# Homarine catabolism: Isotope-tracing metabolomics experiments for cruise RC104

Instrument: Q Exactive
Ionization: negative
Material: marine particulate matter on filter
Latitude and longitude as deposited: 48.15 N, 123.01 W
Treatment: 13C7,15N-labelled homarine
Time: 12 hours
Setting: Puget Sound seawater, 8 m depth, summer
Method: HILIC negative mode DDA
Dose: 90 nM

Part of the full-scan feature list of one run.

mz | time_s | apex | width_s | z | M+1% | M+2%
97.9719 | 691 | 3.2e4 | 16 | - | - | -
174.9539 | 691 | 2.7e4 | 17 | - | - | -
189.0775 | 691 | 2.2e4 | 19 | - | - | -
79.9561 | 691 | 1.8e4 | 23 | - | - | -
194.9391 | 691 | 1.8e4 | 19 | - | - | -
192.9877 | 691 | 1.5e4 | 11 | - | - | -
121.0032 | 691 | 1.4e4 | 25 | - | - | -
236.9529 | 691 | 1.3e4 | 11 | - | - | -
107.0368 | 691 | 1.3e4 | 20 | - | - | -
141.0013 | 692 | 5.3e4 | 7 | - | - | -
134.9596 | 692 | 3.7e4 | 20 | - | - | -
211.2799 | 692 | 3.5e4 | 9 | - | - | -
232.9242 | 692 | 3.0e4 | 21 | - | - | -
61.9981 | 692 | 2.4e4 | 13 | - | - | -
313.9310 | 692 | 2.3e4 | 18 | - | - | -
61.0165 | 692 | 2.0e4 | 24 | - | - | -
178.8145 | 692 | 2.0e4 | 24 | - | - | -
125.0056 | 692 | 1.8e4 | 19 | - | - | -
77.9683 | 692 | 1.6e4 | 25 | - | - | -
95.9748 | 693 | 8.6e4 | 24 | - | - | -
94.9630 | 693 | 4.5e4 | 28 | - | - | -
150.9371 | 693 | 4.4e4 | 23 | - | - | -
163.9865 | 693 | 2.4e4 | 13 | - | - | -
145.0132 | 693 | 2.2e4 | 8 | - | - | -
125.0033 | 693 | 1.3e4 | 23 | - | - | -
61.0009 | 695 | 8.5e4 | 7 | - | - | -
91.0208 | 695 | 6.2e4 | 49 | - | - | -
197.9749 | 695 | 2.3e4 | 11 | - | - | -
168.9480 | 695 | 2.1e4 | 15 | - | - | -
228.9151 | 695 | 1.7e4 | 15 | - | - | -
126.0297 | 695 | 1.3e4 | 20 | - | - | -
138.0186 | 696 | 2.0e4 | 18 | - | - | -
134.0712 | 696 | 1.9e4 | 29 | - | - | -
146.0965 | 696 | 1.8e4 | 131 | - | - | -
116.8987 | 696 | 1.7e4 | 47 | - | - | -
141.0003 | 697 | 7.0e4 | 40 | - | - | -
163.9990 | 697 | 1.8e4 | 24 | - | - | -
164.0456 | 697 | 1.7e4 | 16 | - | - | -
129.9586 | 697 | 1.6e4 | 63 | - | - | -
199.1697 | 697 | 1.5e4 | 24 | - | - | -
